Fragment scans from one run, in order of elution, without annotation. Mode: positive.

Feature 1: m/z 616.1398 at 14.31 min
357.068 [100]
616.142 [78]
613.180 [72]
356.070 [72]
358.063 [70]
301.056 [48]
614.179 [45]
287.007 [40]
359.065 [39]
241.095 [33]
240.097 [28]
300.059 [27]
239.091 [27]
299.064 [26]
355.070 [24]
286.013 [22]
420.999 [22]
221.086 [20]
302.060 [19]
580.153 [19]
242.099 [18]
149.044 [18]
91.053 [16]
285.015 [15]
270.974 [15]
167.054 [15]
418.037 [14]
422.987 [14]

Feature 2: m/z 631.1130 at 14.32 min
631.112 [100]
239.090 [7]
265.258 [5]
223.061 [5]
388.913 [5]
355.076 [5]
295.919 [4]
504.950 [4]
158.976 [4]
461.008 [4]
295.126 [3]
138.906 [3]
237.988 [3]
309.131 [3]
313.115 [3]
552.932 [3]
436.797 [3]
613.074 [3]
152.966 [3]
420.886 [3]
466.962 [3]
259.901 [2]
376.079 [2]
610.174 [2]
313.931 [2]
494.951 [2]
467.834 [2]
348.291 [2]

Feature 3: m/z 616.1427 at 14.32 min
357.065 [100]
356.071 [84]
358.070 [75]
616.138 [73]
613.181 [68]
301.062 [64]
241.094 [57]
299.062 [51]
287.005 [50]
359.066 [43]
240.096 [40]
288.011 [40]
221.082 [40]
355.070 [37]
285.015 [35]
239.094 [34]
149.044 [31]
420.996 [30]
300.061 [25]
286.010 [22]
242.091 [22]
421.987 [21]
614.184 [21]
373.088 [19]
91.053 [19]
305.018 [18]
375.092 [18]
302.066 [17]

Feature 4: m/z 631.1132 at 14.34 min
631.114 [100]
611.190 [13]
610.184 [10]
612.183 [7]
616.301 [5]
419.987 [4]
614.235 [4]
291.864 [4]
317.107 [4]
295.894 [3]
344.989 [3]
421.858 [3]
560.554 [3]
573.413 [3]
409.009 [3]
418.946 [3]
554.986 [3]
295.080 [3]
294.981 [3]
318.909 [3]
627.518 [3]
398.229 [3]
613.169 [3]
151.031 [3]
217.950 [3]
275.901 [3]
281.249 [3]
562.525 [3]

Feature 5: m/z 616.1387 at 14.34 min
357.065 [100]
613.186 [76]
358.069 [74]
356.070 [55]
616.139 [43]
359.062 [34]
300.061 [29]
355.073 [29]
241.095 [25]
614.170 [24]
301.052 [24]
240.092 [22]
239.094 [21]
285.013 [21]
373.096 [18]
613.565 [15]
299.062 [15]
221.085 [15]
404.952 [13]
287.012 [13]
281.050 [13]
286.008 [12]
226.040 [12]
287.986 [11]
216.008 [11]
266.993 [11]
288.021 [11]
421.994 [11]

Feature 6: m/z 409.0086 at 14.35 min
237.980 [100]
152.970 [20]
215.998 [17]
249.140 [17]
303.184 [17]
152.986 [13]
369.431 [13]
180.907 [12]
368.098 [12]
280.950 [12]
342.213 [12]
373.183 [11]
224.044 [9]
366.953 [9]
153.955 [8]
146.999 [8]
216.023 [8]
238.951 [8]
364.916 [7]
407.024 [7]
383.910 [7]
275.933 [6]
407.200 [5]

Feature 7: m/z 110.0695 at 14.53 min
110.069 [100]
97.007 [27]
83.050 [5]

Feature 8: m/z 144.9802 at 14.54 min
121.964 [100]
144.980 [35]
131.960 [17]
123.962 [6]
133.957 [2]
103.954 [1]

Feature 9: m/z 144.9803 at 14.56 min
121.964 [100]
144.980 [34]
131.960 [18]
123.962 [7]
122.967 [1]

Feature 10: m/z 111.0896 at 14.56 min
111.091 [100]
106.014 [32]
97.007 [22]
108.047 [4]

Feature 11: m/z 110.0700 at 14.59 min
110.071 [100]
106.013 [12]

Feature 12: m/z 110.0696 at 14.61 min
110.070 [100]
97.009 [71]
88.003 [31]
106.014 [23]
100.127 [7]
78.997 [6]
98.007 [5]

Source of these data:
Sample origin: Citrus sinensis
Acquired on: maXis 4G
This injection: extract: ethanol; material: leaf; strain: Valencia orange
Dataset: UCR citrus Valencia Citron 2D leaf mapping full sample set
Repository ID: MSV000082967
